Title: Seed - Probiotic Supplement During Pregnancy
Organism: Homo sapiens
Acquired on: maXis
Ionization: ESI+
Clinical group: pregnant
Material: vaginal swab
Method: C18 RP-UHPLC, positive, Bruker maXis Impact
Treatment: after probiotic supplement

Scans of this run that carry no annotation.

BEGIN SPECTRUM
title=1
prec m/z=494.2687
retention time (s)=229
         m/z  Intensity %
-------------------------
     144.075            2
     233.074            3
     239.183            1
     257.191            2
     265.135            1
     267.121            2
     281.167            1
     283.153            3
     289.139            2
     476.238            1
     491.268            2
     491.766            2
     494.270          100
END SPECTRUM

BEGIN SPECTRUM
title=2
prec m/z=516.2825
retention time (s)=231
         m/z  Intensity %
-------------------------
      89.058            1
     109.100            1
     127.037            1
     133.099            2
     135.077            1
     135.115            1
     137.095            2
     144.077            1
     149.095            1
     175.148            1
     177.109            1
     191.143            3
     233.072            1
     305.130            1
     307.154            1
     307.188            1
     513.279            1
     513.775            1
     516.283          100
END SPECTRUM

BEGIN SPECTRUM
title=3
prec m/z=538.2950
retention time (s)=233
         m/z  Intensity %
-------------------------
      89.057            1
     133.082            1
     144.076            1
     177.112            1
     232.128            1
     233.078            5
     327.116            1
     329.082            1
     331.155            1
     333.061           16
     355.044            1
     367.032            1
     395.208            1
     477.247            6
     478.250            2
     521.242            1
     535.286            3
     535.789            1
     536.297            1
     538.295          100
END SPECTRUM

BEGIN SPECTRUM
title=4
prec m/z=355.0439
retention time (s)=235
         m/z  Intensity %
-------------------------
     149.056            5
     155.037          100
     156.039           11
     156.081            5
     173.047           57
     174.053            6
     191.058           40
     209.070            9
     221.061            5
     289.134            8
     353.193           18
     353.228            7
     355.044           32
END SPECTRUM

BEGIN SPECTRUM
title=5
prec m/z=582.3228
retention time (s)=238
         m/z  Intensity %
-------------------------
      89.056            1
     124.039            1
     133.085            2
     144.075            1
     177.109            1
     225.112            1
     268.081            1
     337.101            1
     579.305            2
     579.347            1
     579.810            2
     580.299            1
     580.348            1
     582.322          100
END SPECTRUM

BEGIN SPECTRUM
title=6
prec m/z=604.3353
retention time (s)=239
         m/z  Intensity %
-------------------------
      89.057            1
     133.084            2
     144.076            1
     188.101            1
     337.106            1
     601.319            1
     601.829            1
     604.335          100
END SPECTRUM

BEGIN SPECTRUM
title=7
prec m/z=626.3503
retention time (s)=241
         m/z  Intensity %
-------------------------
      89.060            2
     133.089            1
     289.946            1
     291.937            1
     331.951            1
     332.936            1
     351.962            1
     352.969            1
     393.971            2
     395.970            1
     414.986            1
     415.974            1
     456.990            1
     458.986            1
     475.989            1
     476.998            2
     477.997            2
     478.996            2
     540.007            2
     541.011            8
     542.005            2
     559.016            2
     560.025            1
     622.026            4
     623.035           75
     623.332            1
     624.037           22
     626.350          100
END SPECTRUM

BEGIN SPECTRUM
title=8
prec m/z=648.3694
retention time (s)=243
         m/z  Intensity %
-------------------------
      89.061            1
     133.085            2
     144.076            1
     217.082            1
     227.109            1
     337.111            3
     338.108            1
     645.360            2
     645.858            1
     648.369          100
END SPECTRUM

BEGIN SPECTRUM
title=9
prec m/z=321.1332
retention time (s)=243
         m/z  Intensity %
-------------------------
     249.147            5
     306.198            5
     319.149            6
     321.133          100
END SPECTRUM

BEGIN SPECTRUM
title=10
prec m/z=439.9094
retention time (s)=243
         m/z  Intensity %
-------------------------
     160.989           19
     233.078           67
     437.254          100
     437.903           25
     438.240           61
     439.905           54
END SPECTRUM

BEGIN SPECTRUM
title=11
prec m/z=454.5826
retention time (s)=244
         m/z  Intensity %
-------------------------
      89.059           30
     123.044           22
     133.086           32
     166.095           21
     189.045           44
     233.077           68
     239.075           20
     249.145           32
     435.275           45
     451.238           28
     452.276           94
     452.911          100
END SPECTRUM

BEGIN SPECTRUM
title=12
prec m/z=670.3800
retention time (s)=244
         m/z  Intensity %
-------------------------
     133.086            1
     177.114            2
     668.388            1
     670.381          100
END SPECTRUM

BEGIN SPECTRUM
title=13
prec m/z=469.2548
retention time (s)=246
         m/z  Intensity %
-------------------------
     133.084            8
     177.017            8
     177.113           10
     233.070           10
     251.132            7
     275.174            7
     277.091            7
     449.250           10
     467.251           51
     469.257          100
END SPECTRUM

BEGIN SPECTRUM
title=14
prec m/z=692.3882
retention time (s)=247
         m/z  Intensity %
-------------------------
     133.086            3
     349.160            6
     622.023            3
     692.387          100
END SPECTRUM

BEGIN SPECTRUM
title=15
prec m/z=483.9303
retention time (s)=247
         m/z  Intensity %
-------------------------
     290.167            9
     481.255            8
     481.935            7
     482.261            9
     483.929          100
END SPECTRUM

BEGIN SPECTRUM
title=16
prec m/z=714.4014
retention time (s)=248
         m/z  Intensity %
-------------------------
      89.059            9
     124.079            6
     133.084           14
     167.068            6
     177.111           12
     714.396          100
END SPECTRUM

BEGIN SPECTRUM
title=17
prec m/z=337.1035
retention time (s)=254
         m/z  Intensity %
-------------------------
     137.093            4
     229.074            5
     247.082            5
     335.141            5
     335.181          100
     337.101           23
END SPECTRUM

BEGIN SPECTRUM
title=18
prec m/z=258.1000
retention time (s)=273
         m/z  Intensity %
-------------------------
      95.083           27
     105.032           90
     105.069           11
     123.079           97
     147.980           14
     151.074           22
     160.990          100
     161.994            7
     163.074           16
     165.995            8
     169.052           12
     179.000           53
     187.063            9
     197.010           27
     205.074            7
     212.199            7
     215.027           10
     216.093            7
END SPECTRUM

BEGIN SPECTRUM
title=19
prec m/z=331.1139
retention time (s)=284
         m/z  Intensity %
-------------------------
     119.085            8
     149.057            6
     226.217           17
     262.153            4
     331.112          100
END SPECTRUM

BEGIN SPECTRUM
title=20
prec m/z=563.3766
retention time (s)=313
         m/z  Intensity %
-------------------------
     129.059            3
     170.091            3
     505.307            3
     561.335           12
     563.372          100
END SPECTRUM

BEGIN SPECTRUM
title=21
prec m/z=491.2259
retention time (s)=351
         m/z  Intensity %
-------------------------
     105.032           22
     149.058           49
     150.061            9
     160.990            5
     161.993            4
     184.073           12
     249.039           12
     267.054            8
     271.114            8
     327.048            4
     334.095          100
     335.097           17
     345.063            3
     353.067            4
     369.185            5
     371.079           17
     372.079            3
     375.142            9
     389.089            5
     399.075            7
     475.103           29
     476.111           11
     488.321           11
     489.285            5
     489.314            5
     491.224           42
END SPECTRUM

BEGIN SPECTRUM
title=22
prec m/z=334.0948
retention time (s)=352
         m/z  Intensity %
-------------------------
      77.038            3
     105.032           80
     106.035            7
     147.982            2
     149.058          100
     150.061           11
     160.989           54
     161.993            5
     179.000           27
     180.003            2
     197.010           10
     215.020            3
     249.042            7
     267.053            5
     285.063            1
     327.052            2
END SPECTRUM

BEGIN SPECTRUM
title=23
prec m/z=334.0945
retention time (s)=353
         m/z  Intensity %
-------------------------
      77.037            3
     105.032           74
     106.036            7
     147.981            1
     149.058          100
     150.062           10
     160.989           52
     161.993            3
     164.982            1
     165.990            1
     179.000           26
     180.003            3
     187.006            1
     197.010           12
     205.016            1
     215.021            2
     249.042            7
     267.053            4
     285.063            1
     327.055            2
END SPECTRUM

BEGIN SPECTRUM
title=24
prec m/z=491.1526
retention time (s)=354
         m/z  Intensity %
-------------------------
      77.037            1
     105.032           62
     106.035            5
     149.058           92
     150.062            9
     160.990           24
     161.993            2
     179.000           12
     184.071            2
     197.010            5
     249.042           13
     250.046            2
     267.053           10
     273.076            3
     283.027            1
     285.064            2
     327.053            5
     334.095          100
     335.097           10
     336.092            2
     345.064            3
     353.069            5
     371.079           25
     372.082            5
     389.089            4
     475.106           60
     476.109           18
     477.111            3
END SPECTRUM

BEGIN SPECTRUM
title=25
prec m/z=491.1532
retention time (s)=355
         m/z  Intensity %
-------------------------
     105.032           64
     106.035            3
     149.058           92
     150.061           10
     160.990           24
     161.992            3
     179.001           14
     184.071            5
     197.010            6
     249.042           16
     250.046            2
     267.052           10
     273.076            5
     285.063            2
     327.050            5
     334.095          100
     335.098           10
     336.093            2
     337.204            3
     345.063            4
     353.068            4
     355.214            3
     371.079           24
     372.085            6
     389.089            4
     475.106           54
     476.108           14
     477.110            3
END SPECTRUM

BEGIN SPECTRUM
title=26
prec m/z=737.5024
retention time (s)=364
         m/z  Intensity %
-------------------------
     337.102            1
     421.193            1
     644.003            1
     674.294            2
     734.317            2
     735.434            1
     737.502          100
END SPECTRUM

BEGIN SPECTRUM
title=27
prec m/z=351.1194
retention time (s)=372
         m/z  Intensity %
-------------------------
     142.935            3
     223.139            3
     225.152           11
     241.142            3
     243.162            9
     244.163            3
     261.167            4
     269.176            7
     287.189            4
     293.173            3
     311.189            2
     351.118          100
END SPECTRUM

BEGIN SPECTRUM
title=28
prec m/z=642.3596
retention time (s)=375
         m/z  Intensity %
-------------------------
     101.057            6
     122.058            6
     140.067            7
     152.073            6
     170.081            6
     188.091           35
     189.093            7
     220.035            9
     337.101           13
     339.288          100
     340.295           36
     540.320           10
     558.319           26
     559.316           12
     588.336            9
     639.366           17
     639.706           20
     640.043            9
     640.376           10
END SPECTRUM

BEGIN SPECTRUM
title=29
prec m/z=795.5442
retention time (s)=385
         m/z  Intensity %
-------------------------
     337.098            3
     365.135           16
     366.145            4
     399.107            3
     401.105            3
     427.106            3
     451.118            4
     451.180            4
     792.477            5
     792.965            5
     793.453            4
     795.546          100
END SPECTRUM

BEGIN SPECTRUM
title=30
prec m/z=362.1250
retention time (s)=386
         m/z  Intensity %
-------------------------
      77.038            5
     105.032          100
     106.035           12
     160.989           29
     163.073           47
     164.077            3
     179.000           15
     180.004            4
     197.009            6
     219.031            2
     283.026            1
     323.056            3
     341.065            2
END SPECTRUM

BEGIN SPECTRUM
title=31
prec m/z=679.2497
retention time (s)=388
         m/z  Intensity %
-------------------------
      89.059            3
     102.067            3
     133.083            7
     337.103          100
     338.104           30
     339.109            3
     365.131           57
     366.140           18
     437.183            3
     443.198            6
     617.422            3
     676.399           93
     676.901           89
     677.400           36
END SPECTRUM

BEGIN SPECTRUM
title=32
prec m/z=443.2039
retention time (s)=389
         m/z  Intensity %
-------------------------
     142.936           15
     163.072            1
     195.060            1
     363.246            6
     364.250            2
     365.141            7
     383.153            5
     401.118            1
     401.168            2
     419.173            3
     437.185            2
     441.180            2
     443.203          100
END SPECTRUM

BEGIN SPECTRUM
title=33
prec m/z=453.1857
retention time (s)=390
         m/z  Intensity %
-------------------------
     273.118            2
     365.141            6
     371.160            4
     372.166            3
     383.155            2
     412.191            2
     419.173            4
     430.205            5
     453.185          100
END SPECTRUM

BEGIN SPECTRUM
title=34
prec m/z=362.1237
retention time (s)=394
         m/z  Intensity %
-------------------------
      77.037            3
     105.031          100
     106.035            7
     147.981            1
     160.988           37
     161.991            3
     163.073           52
     164.077            5
     178.999           18
     180.004            2
     197.010            7
     201.019            1
     215.019            2
     219.027            1
     243.096           11
     277.069            2
     283.026            1
     323.056            2
     341.068            1
END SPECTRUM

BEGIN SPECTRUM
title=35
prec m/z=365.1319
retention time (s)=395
         m/z  Intensity %
-------------------------
      77.037            1
     105.031           13
     106.035            2
     160.987            4
     161.993            1
     163.072            3
     164.075            1
     178.998            2
     197.011            1
     243.095            5
     244.097            1
     365.131          100
END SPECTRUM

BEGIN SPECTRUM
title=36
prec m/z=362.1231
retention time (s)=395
         m/z  Intensity %
-------------------------
      77.037            2
     105.031          100
     106.034            6
     147.981            2
     160.988           36
     161.991            3
     163.072           49
     164.076            5
     178.998           22
     180.001            2
     197.010            8
     201.019            2
     215.019            3
     237.039            1
     243.095           13
     277.072            1
     283.023            2
     323.053            2
     341.066            2
END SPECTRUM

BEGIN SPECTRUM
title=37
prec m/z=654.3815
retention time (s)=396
         m/z  Intensity %
-------------------------
      87.042            1
      89.058            2
     102.066            1
     121.063            1
     124.078            1
     133.083            3
     144.073            2
     147.077            1
     163.073            1
     166.088            1
     177.110            1
     221.135            1
     243.114            1
     247.205            1
     365.131            2
     375.190            1
     407.203            1
     408.208            1
     451.227            2
     495.250            1
     551.799            1
     610.021            1
     610.341            1
     639.351            1
     652.039            4
     652.371            6
     652.708            3
     654.380          100
END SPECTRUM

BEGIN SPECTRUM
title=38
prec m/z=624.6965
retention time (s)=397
         m/z  Intensity %
-------------------------
     133.083            1
     331.952            1
     393.967            2
     413.976            2
     415.969            2
     455.984            2
     475.988            2
     477.986            4
     540.002           11
     541.007            2
     558.012            4
     622.025          100
     622.687            2
     623.027           19
     624.694           20
END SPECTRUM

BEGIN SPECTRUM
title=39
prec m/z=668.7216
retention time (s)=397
         m/z  Intensity %
-------------------------
      89.057            3
     102.065            2
     133.083            3
     144.073            3
     146.091            1
     163.071            1
     166.088            1
     177.108            2
     188.100            1
     233.068            1
     247.200            2
     291.233            2
     301.115            1
     327.246            2
     365.133            3
     366.142            2
     371.155            2
     407.195            2
     451.233            2
     495.258            1
     630.344            2
     640.358            2
     665.377            1
     666.407            2
     666.712            7
     666.914            3
     667.053            7
     668.719          100
END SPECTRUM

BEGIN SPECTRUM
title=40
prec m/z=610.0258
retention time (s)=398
         m/z  Intensity %
-------------------------
      71.085            1
      73.025            1
      89.058            3
     102.066            2
     121.061            2
     124.078            2
     133.083            3
     144.076            2
     147.080            1
     163.074            1
     165.089            1
     166.088            1
     177.110            3
     221.137            1
     233.071            1
     247.206            2
     291.229            1
     363.174            1
     365.135            1
     375.201            1
     407.204            2
     408.203            1
     451.233            1
     463.252            1
     495.254            2
     608.016           15
     608.354           10
     610.021          100
END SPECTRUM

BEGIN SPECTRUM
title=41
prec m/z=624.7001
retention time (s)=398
         m/z  Intensity %
-------------------------
     331.952            2
     393.969            2
     413.976            2
     415.970            1
     455.987            2
     475.993            3
     477.988            5
     540.004           10
     541.006            2
     558.016            4
     622.027          100
     622.691            2
     623.030           19
     624.696           17
END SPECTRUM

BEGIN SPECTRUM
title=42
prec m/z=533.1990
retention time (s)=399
         m/z  Intensity %
-------------------------
      89.059           11
     105.032           86
     106.035            6
     121.064           10
     133.084           12
     160.989           18
     163.074           97
     164.076            7
     177.109            7
     179.001            8
     197.010            6
     240.090            8
     277.073            6
     283.027           11
     301.037            5
     301.107           23
     319.047            5
     362.125           57
     363.129            6
     381.100           49
     382.102            9
     399.111           33
     400.113            6
     451.228            6
     503.137          100
     504.140           33
     521.148           13
     531.258           12
END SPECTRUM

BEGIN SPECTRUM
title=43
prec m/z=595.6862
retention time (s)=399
         m/z  Intensity %
-------------------------
      85.099            1
      87.041            1
      89.058            2
     102.066            1
     121.062            2
     124.078            1
     133.084            3
     144.075            1
     166.088            1
     177.111            2
     221.137            1
     233.068            1
     247.204            1
     248.204            1
     277.092            1
     287.145            1
     291.230            1
     407.204            1
     408.207            1
     451.231            1
     463.249            1
     495.255            1
     507.277            1
     551.313            1
     593.341            9
     593.674           10
     594.009            6
     595.681          100
END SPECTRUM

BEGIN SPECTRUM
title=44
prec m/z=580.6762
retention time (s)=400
         m/z  Intensity %
-------------------------
      89.059            2
     102.066            1
     121.064            2
     124.079            1
     133.085            4
     144.076            1
     147.079            1
     166.090            1
     177.111            1
     233.069            1
     247.204            1
     277.098            1
     287.148            1
     331.173            1
     407.199            1
     451.233            1
     495.259            1
     507.277            1
     536.648            1
     536.982            1
     537.318            1
     559.313            1
     577.286            1
     578.368            2
     578.668            9
     578.868            2
     579.004            7
     580.674          100
END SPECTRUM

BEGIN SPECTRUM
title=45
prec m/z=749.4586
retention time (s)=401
         m/z  Intensity %
-------------------------
      89.060            1
     102.067            1
     121.064            1
     133.086            3
     177.113            1
     247.208            1
     291.233            1
     746.447            1
     746.949            1
     747.455            1
     749.456          100
END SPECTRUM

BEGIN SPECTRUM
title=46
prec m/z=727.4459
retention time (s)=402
         m/z  Intensity %
-------------------------
      89.059            1
     102.068            1
     121.064            1
     124.080            1
     133.086            2
     165.091            1
     177.113            1
     247.207            1
     291.233            1
     724.432            1
     724.936            1
     725.443            1
     727.443          100
END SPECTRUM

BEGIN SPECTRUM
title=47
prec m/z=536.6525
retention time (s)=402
         m/z  Intensity %
-------------------------
      89.059            4
     121.064            3
     133.086            7
     147.080            2
     177.112            2
     189.043            2
     199.091            2
     218.102            2
     233.069            3
     243.120            2
     247.205            2
     251.077            2
     277.098            3
     287.146            1
     407.211            3
     419.229            4
     451.234            3
     452.240            1
     495.260            2
     525.288            1
     534.344           13
     534.645           22
     534.846           10
     534.978           17
     536.650          100
END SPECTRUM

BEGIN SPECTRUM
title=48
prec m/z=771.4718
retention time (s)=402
         m/z  Intensity %
-------------------------
      89.060            1
     133.086            2
     146.093            1
     177.113            1
     247.207            1
     291.234            1
     705.429            2
     705.935            1
     727.442            1
     727.946            1
     768.462            1
     768.964            1
     769.469            1
     771.470          100
END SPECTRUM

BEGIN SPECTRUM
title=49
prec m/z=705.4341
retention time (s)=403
         m/z  Intensity %
-------------------------
      89.060            1
     121.064            1
     133.086            2
     177.113            1
     247.209            1
     291.235            1
     365.140            1
     702.425            1
     702.926            1
     703.428            1
     705.433          100
END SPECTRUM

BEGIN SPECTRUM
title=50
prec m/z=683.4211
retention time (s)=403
         m/z  Intensity %
-------------------------
      89.060            1
     102.067            1
     121.065            1
     133.086            2
     177.113            1
     247.208            1
     291.236            1
     680.412            1
     680.913            1
     683.419          100
END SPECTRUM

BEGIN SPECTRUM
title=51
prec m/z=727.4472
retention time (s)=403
         m/z  Intensity %
-------------------------
      89.060            1
     121.065            1
     133.087            2
     177.113            1
     247.208            1
     291.235            1
     661.404            1
     683.425            1
     724.437            1
     724.938            1
     725.441            1
     727.446          100
END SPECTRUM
